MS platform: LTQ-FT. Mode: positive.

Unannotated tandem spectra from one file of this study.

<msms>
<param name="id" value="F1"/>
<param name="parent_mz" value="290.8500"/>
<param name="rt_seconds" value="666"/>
<moz>122.852 206.805</moz>
<h>2 100</h>
</msms>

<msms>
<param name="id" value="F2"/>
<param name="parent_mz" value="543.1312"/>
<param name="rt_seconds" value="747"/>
<moz>363.250 372.246 381.106 451.439</moz>
<h>2 2 100 2</h>
</msms>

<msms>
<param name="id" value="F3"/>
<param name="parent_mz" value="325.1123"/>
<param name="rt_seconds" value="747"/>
<moz>96.914 127.070 144.948 162.973 212.124 247.054 253.041 258.817 268.152 269.229 271.103 288.200 288.886 306.921</moz>
<h>6 12 25 72 3 3 9 15 100 21 28 13 73 11</h>
</msms>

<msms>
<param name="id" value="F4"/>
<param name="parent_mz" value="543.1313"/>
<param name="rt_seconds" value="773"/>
<moz>363.164 381.107</moz>
<h>21 100</h>
</msms>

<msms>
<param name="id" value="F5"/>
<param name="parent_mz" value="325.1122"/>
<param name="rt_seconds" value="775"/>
<moz>126.929 144.940 162.945 216.924 222.976 247.045 252.935 258.146 259.046 268.149 269.177 270.975 288.825 306.999</moz>
<h>9 15 25 2 4 5 10 5 10 9 5 27 100 7</h>
</msms>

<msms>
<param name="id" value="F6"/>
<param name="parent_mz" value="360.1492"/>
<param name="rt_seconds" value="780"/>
<moz>127.046 145.020 162.918 180.078 197.975 258.887 276.791 288.896 306.825 324.232 324.875 341.329 342.282 342.915</moz>
<h>4 4 5 6 5 4 6 21 15 14 100 3 16 62</h>
</msms>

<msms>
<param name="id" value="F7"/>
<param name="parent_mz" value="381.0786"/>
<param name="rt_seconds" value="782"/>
<moz>201.000 219.008</moz>
<h>100 85</h>
</msms>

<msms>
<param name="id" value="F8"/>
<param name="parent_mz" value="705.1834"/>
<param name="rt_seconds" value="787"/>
<moz>363.171 381.114 525.193 543.312</moz>
<h>5 12 34 100</h>
</msms>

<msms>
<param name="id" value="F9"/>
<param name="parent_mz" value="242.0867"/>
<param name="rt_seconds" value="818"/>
<moz>188.968 196.030 206.202 206.960 210.018 223.964 224.933</moz>
<h>20 1 4 15 1 100 33</h>
</msms>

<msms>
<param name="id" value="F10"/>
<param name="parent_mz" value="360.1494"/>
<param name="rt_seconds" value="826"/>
<moz>127.082 144.964 162.989 179.983 197.987 258.966 276.893 288.869 306.851 324.327 324.946 341.268 342.167 342.816</moz>
<h>6 4 6 8 6 4 6 25 15 33 100 5 10 91</h>
</msms>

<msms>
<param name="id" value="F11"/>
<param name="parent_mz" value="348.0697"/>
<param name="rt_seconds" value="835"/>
<moz>118.940 135.958</moz>
<h>5 100</h>
</msms>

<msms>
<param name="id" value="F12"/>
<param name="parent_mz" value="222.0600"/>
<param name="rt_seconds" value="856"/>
<moz>112.907 142.997 168.896 186.778 203.980</moz>
<h>9 1 10 100 10</h>
</msms>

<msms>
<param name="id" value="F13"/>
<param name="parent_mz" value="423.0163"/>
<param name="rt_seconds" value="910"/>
<moz>214.951 230.988 260.177 317.100 318.165 343.058 361.134 377.073 385.985 387.090 405.145</moz>
<h>55 29 1 16 1 1 7 1 1 19 100</h>
</msms>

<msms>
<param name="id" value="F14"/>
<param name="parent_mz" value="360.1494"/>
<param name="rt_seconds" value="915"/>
<moz>126.951 144.917 162.944 179.964 198.080 258.714 276.896 288.857 306.923 323.267 324.213 324.975 341.758 342.793</moz>
<h>4 5 5 8 6 6 7 16 12 4 14 100 8 92</h>
</msms>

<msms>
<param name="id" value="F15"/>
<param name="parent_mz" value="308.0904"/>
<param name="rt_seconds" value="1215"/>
<moz>115.976 144.010 161.966 178.982 233.014 272.145 290.115 291.131</moz>
<h>1 2 25 100 17 2 7 2</h>
</msms>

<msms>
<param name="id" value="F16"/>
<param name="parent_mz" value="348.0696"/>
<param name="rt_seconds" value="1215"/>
<moz>118.966 135.970</moz>
<h>6 100</h>
</msms>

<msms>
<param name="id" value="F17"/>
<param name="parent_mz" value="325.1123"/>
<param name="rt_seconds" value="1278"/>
<moz>126.982 145.045 162.959 198.164 212.070 221.152 268.159 269.296 270.968 289.028</moz>
<h>1 5 7 2 4 5 100 18 4 3</h>
</msms>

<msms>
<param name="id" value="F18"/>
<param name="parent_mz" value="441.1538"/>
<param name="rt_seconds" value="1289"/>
<moz>231.089 232.069 247.106 293.019 306.972 313.051 331.065 335.084 346.985 349.183 353.062 359.007 377.107 395.050</moz>
<h>2 1 3 3 4 1 2 1 1 11 1 2 15 100</h>
</msms>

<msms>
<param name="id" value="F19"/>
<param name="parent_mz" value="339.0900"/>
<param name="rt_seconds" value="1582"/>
<moz>159.084 160.093 173.126 177.113 183.045 201.122 202.121 219.085 255.116 278.963 285.099 303.130 304.240 321.076</moz>
<h>5 10 6 32 16 10 7 100 6 5 7 26 84 92</h>
</msms>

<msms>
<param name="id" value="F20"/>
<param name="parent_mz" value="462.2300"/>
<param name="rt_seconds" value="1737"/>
<moz>134.980 166.020 167.066 168.111 297.111 314.136</moz>
<h>2 100 35 2 1 7</h>
</msms>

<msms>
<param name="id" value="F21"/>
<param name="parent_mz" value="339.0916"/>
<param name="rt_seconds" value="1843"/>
<moz>140.950 144.970 158.995 162.876 176.935 261.052 284.928 293.127 303.190 311.285 320.855</moz>
<h>1 6 7 17 4 1 3 1 6 2 100</h>
</msms>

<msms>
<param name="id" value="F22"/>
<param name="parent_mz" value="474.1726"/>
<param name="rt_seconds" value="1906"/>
<moz>195.038 327.187 345.168 428.201 429.278 430.295 456.131</moz>
<h>1 100 26 2 5 3 19</h>
</msms>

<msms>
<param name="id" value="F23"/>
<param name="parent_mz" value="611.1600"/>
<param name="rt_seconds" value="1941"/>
<moz>287.090 449.273 592.541</moz>
<h>100 1 1</h>
</msms>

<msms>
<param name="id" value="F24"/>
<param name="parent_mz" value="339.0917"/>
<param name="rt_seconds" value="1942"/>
<moz>135.877 141.113 159.068 162.887 177.004 231.074 235.150 264.831 293.191 295.138 302.945 311.109 321.103 329.914</moz>
<h>2 2 5 3 12 3 1 2 2 2 9 2 100 2</h>
</msms>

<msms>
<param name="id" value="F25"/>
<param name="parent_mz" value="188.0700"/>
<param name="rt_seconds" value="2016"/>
<moz>144.036 146.009 170.075</moz>
<h>11 100 3</h>
</msms>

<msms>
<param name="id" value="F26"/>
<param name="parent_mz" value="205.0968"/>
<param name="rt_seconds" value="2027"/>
<moz>187.991</moz>
<h>100</h>
</msms>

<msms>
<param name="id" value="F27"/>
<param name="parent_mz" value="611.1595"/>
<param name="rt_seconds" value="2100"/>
<moz>473.157 474.289 491.174 515.204 527.211 539.247 545.150 546.285 557.192 558.206 575.227 576.291 593.193 594.193</moz>
<h>27 7 12 3 8 3 10 3 6 3 23 7 100 27</h>
</msms>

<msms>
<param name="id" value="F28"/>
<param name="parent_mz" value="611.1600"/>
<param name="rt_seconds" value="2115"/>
<moz>287.061 430.999 449.097 473.157 491.261 515.352 527.306 539.239 544.735 545.363 557.269 575.227 591.482 593.139</moz>
<h>29 1 100 12 5 3 5 2 1 3 2 9 2 38</h>
</msms>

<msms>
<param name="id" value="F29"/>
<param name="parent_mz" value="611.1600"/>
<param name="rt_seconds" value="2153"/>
<moz>287.101 329.091 431.183 435.231 449.098</moz>
<h>27 1 1 1 100</h>
</msms>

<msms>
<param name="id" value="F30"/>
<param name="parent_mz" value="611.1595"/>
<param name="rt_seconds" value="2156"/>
<moz>287.099 288.195 431.196 435.306 449.102 450.190 593.266</moz>
<h>21 1 1 1 100 7 1</h>
</msms>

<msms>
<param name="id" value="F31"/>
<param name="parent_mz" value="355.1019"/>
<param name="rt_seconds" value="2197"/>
<moz>144.930 162.982 192.998 337.201</moz>
<h>4 100 30 7</h>
</msms>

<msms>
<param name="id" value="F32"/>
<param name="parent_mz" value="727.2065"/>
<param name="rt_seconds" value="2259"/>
<moz>271.076 317.179 433.213 475.142 479.122 564.798 565.408 577.197 595.219</moz>
<h>55 16 100 1 14 5 7 1 83</h>
</msms>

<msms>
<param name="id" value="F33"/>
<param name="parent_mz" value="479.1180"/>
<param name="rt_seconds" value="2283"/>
<moz>317.103</moz>
<h>100</h>
</msms>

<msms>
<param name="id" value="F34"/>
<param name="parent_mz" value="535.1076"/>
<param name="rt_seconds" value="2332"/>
<moz>287.070 449.103 517.216</moz>
<h>100 9 1</h>
</msms>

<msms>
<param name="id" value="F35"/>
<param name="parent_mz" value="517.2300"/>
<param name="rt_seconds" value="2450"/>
<moz>205.137 223.167 355.316 385.225 471.137 472.397 473.426 498.244 499.284</moz>
<h>3 9 3 100 2 1 1 4 5</h>
</msms>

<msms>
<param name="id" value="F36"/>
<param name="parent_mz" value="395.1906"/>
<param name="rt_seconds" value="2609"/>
<moz>126.868 129.086 146.967 187.022 230.958 248.868 309.231 333.231 341.043 351.161 358.916 376.942 377.716 385.953</moz>
<h>4 5 11 1 19 18 2 5 9 9 11 100 1 1</h>
</msms>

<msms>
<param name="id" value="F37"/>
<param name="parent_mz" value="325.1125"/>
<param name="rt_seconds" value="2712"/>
<moz>212.091 268.182 269.192 297.165 307.234</moz>
<h>3 100 16 1 1</h>
</msms>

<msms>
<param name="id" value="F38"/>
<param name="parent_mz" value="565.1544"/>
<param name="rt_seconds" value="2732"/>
<moz>271.073 403.220 433.063</moz>
<h>100 3 46</h>
</msms>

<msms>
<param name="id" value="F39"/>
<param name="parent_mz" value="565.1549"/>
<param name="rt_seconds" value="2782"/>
<moz>271.080 403.222 433.117</moz>
<h>100 3 43</h>
</msms>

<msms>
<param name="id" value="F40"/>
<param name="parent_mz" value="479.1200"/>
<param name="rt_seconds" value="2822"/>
<moz>317.117 435.279 460.205 461.187</moz>
<h>100 1 2 4</h>
</msms>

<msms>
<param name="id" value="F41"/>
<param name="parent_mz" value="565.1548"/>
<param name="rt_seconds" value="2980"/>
<moz>271.168 312.725 317.129 403.239 433.196 520.318 521.305 546.236 547.500</moz>
<h>100 1 2 6 51 2 2 3 2</h>
</msms>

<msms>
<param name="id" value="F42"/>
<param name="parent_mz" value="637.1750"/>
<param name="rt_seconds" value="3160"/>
<moz>258.150 286.176 301.085 433.137 487.381 505.141 618.307 619.283</moz>
<h>2 8 100 2 1 54 5 5</h>
</msms>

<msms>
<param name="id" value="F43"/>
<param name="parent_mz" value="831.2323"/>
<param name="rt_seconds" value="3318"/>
<moz>271.136 277.029 301.161 313.099 367.223 403.151 433.161 475.116 501.154 519.121 561.202 583.167 745.276 812.772</moz>
<h>79 2 5 4 2 3 9 4 2 100 2 7 5 5</h>
</msms>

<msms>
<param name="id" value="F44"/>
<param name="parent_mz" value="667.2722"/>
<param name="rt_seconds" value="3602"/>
<moz>514.278 544.177 545.274 591.239 635.346</moz>
<h>2 2 1 1 100</h>
</msms>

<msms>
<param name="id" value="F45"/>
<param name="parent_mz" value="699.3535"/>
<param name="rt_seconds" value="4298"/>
<moz>347.284 365.228 421.200 537.408 538.439 617.248</moz>
<h>2 5 3 100 8 2</h>
</msms>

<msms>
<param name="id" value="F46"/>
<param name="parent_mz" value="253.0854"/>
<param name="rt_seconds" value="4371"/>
<moz>128.965 151.019 152.101 179.131 184.978 197.188 225.107 238.148 239.180 253.085</moz>
<h>2 18 2 1 1 1 1 3 1 100</h>
</msms>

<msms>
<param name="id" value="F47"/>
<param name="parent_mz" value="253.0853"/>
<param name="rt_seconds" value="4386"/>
<moz>102.996 129.030 150.952 152.016 165.151 167.173 179.032 181.824 185.089 197.105 225.187 226.199 238.144 239.108</moz>
<h>3 6 100 8 4 4 3 2 4 4 8 2 14 3</h>
</msms>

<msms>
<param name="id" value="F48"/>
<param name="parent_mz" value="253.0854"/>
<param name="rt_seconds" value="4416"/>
<moz>129.063 150.954 152.069 166.970 183.072 185.061 197.122 198.222 225.159 238.099</moz>
<h>11 100 19 4 3 3 8 3 4 21</h>
</msms>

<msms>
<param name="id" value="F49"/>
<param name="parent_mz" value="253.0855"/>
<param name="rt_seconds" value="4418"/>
<moz>129.069 151.044 152.040 167.002 197.083 225.163 238.132 239.124</moz>
<h>7 100 11 3 3 7 13 3</h>
</msms>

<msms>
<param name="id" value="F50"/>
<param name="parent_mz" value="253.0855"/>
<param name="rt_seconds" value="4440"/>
<moz>129.053 150.955 151.976 185.167 197.076 225.090 235.237 236.138 238.084 239.061</moz>
<h>7 100 13 3 5 11 3 4 18 5</h>
</msms>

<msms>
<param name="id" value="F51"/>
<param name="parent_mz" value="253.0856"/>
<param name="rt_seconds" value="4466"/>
<moz>128.967 151.012 152.016 183.119 197.147 208.105 210.100 225.079 226.110 235.224 236.135 238.082 239.081 253.089</moz>
<h>2 16 2 1 1 1 1 2 1 1 2 2 1 100</h>
</msms>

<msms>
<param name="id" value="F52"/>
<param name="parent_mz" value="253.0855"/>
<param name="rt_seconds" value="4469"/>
<moz>128.977 130.031 150.968 152.083 197.020 208.117 210.019 211.242 225.051 226.170 235.062 236.147 238.054 239.081</moz>
<h>11 4 100 14 7 5 4 3 14 3 6 8 21 5</h>
</msms>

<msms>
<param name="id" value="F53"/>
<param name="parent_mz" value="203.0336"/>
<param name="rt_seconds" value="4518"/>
<moz>102.991 119.116 131.059 146.935 158.973 175.058</moz>
<h>1 2 20 43 100 30</h>
</msms>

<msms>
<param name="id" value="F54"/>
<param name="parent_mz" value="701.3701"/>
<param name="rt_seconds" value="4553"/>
<moz>347.237 365.243 421.248 539.423 540.457 683.311</moz>
<h>2 5 3 100 9 1</h>
</msms>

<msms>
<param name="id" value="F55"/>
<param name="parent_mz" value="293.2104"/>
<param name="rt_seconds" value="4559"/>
<moz>149.173 151.111 159.129 163.113 165.067 177.174 178.998 182.994 223.202 229.197 239.207 247.313 257.269 275.197</moz>
<h>4 3 3 7 8 12 3 7 8 4 3 3 14 100</h>
</msms>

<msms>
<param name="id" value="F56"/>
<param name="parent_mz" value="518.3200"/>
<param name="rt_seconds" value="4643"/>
<moz>184.050 500.390</moz>
<h>29 100</h>
</msms>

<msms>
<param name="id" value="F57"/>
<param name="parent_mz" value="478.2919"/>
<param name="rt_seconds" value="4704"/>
<moz>337.306 460.303</moz>
<h>100 4</h>
</msms>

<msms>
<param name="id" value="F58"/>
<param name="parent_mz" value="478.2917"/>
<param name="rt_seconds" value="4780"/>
<moz>245.224 263.315 337.346 417.177 460.268</moz>
<h>3 5 75 4 100</h>
</msms>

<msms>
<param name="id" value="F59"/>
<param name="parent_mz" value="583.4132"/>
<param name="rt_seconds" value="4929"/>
<moz>209.144 221.109 375.337 377.395 385.364 399.390 425.296 426.394 477.467 491.460 492.517 547.604 565.512 566.561</moz>
<h>4 17 4 8 5 6 14 4 9 100 35 4 21 8</h>
</msms>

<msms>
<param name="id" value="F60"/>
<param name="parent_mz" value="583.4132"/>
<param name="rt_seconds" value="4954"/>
<moz>209.112 221.173 331.209 377.295 385.354 399.464 425.373 477.466 478.434 491.469 492.448 547.499 565.474 566.495</moz>
<h>4 18 3 5 6 5 12 4 3 100 32 3 22 10</h>
</msms>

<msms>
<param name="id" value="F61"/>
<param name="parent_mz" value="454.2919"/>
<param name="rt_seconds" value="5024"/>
<moz>282.372 313.374 393.237 436.193</moz>
<h>2 68 6 100</h>
</msms>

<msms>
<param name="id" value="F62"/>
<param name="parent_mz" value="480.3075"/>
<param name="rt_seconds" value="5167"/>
<moz>198.016 265.322 308.347 339.356 419.262 462.219</moz>
<h>1 2 1 70 7 100</h>
</msms>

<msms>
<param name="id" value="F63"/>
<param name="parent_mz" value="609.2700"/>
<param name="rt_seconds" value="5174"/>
<moz>477.418 491.343 519.468 531.361 535.602 536.401 537.379 548.332 549.482 550.388 551.387 590.721 591.445 592.443</moz>
<h>6 4 4 4 4 16 12 5 30 100 42 9 44 17</h>
</msms>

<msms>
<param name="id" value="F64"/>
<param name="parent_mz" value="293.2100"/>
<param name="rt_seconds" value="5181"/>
<moz>125.018 147.008 149.082 151.148 163.041 177.108 181.040 209.124 219.180 229.152 239.237 247.242 257.295 275.194</moz>
<h>6 3 4 5 4 7 4 4 15 9 4 6 16 100</h>
</msms>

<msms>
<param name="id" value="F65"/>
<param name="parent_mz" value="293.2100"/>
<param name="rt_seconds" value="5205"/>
<moz>122.999 145.135 151.065 159.006 169.013 171.128 191.128 219.182 239.280 249.139 257.136 265.313 275.194 284.294</moz>
<h>1 1 1 1 4 12 1 2 1 1 5 1 100 2</h>
</msms>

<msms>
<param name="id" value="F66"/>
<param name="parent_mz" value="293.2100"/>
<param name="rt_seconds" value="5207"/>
<moz>123.111 125.127 169.063 171.064 219.253 223.185 239.287 257.253 275.199 284.165 284.814</moz>
<h>3 1 3 10 1 1 1 5 100 2 2</h>
</msms>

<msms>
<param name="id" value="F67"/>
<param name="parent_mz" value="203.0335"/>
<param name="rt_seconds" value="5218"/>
<moz>103.102 131.001 147.040 159.062 175.019</moz>
<h>1 22 45 100 34</h>
</msms>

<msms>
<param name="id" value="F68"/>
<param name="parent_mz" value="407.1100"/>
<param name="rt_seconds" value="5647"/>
<moz>130.972 159.084 163.075 172.988 191.114 217.038 229.095 245.117 351.281 361.207 375.239 379.179 388.474 389.262</moz>
<h>16 8 86 21 25 53 70 16 14 8 12 100 20 37</h>
</msms>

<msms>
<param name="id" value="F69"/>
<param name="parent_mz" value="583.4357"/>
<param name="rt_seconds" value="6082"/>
<moz>307.243 335.310 339.345 365.278 375.429 381.405 393.462 473.438 485.513 491.497 509.454 527.387 547.423 565.430</moz>
<h>5 5 5 4 7 6 4 18 6 63 23 7 10 100</h>
</msms>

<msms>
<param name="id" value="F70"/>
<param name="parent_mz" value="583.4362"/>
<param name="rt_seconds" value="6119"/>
<moz>275.123 276.266 311.387 365.430 473.579 485.363 491.533 499.360 509.591 513.515 527.384 529.530 547.489 565.467</moz>
<h>6 5 5 5 22 4 62 6 25 6 5 5 8 100</h>
</msms>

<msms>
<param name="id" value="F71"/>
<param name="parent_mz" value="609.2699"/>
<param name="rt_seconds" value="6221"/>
<moz>515.354 531.334 541.305 548.236 549.467 559.333 563.335 577.345 591.388</moz>
<h>5 29 1 4 4 12 4 7 100</h>
</msms>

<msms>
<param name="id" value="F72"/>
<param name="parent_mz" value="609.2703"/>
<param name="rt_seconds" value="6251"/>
<moz>531.397 532.458 559.355 560.422 591.347 592.354</moz>
<h>10 4 4 2 100 39</h>
</msms>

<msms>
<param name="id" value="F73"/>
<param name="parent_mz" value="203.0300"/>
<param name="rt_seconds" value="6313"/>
<moz>119.149 131.018 133.077 147.060 157.108 158.977 161.084 162.040 171.020 172.858 174.930 184.894 188.017 193.927</moz>
<h>2 22 3 51 3 100 5 7 2 3 60 55 4 2</h>
</msms>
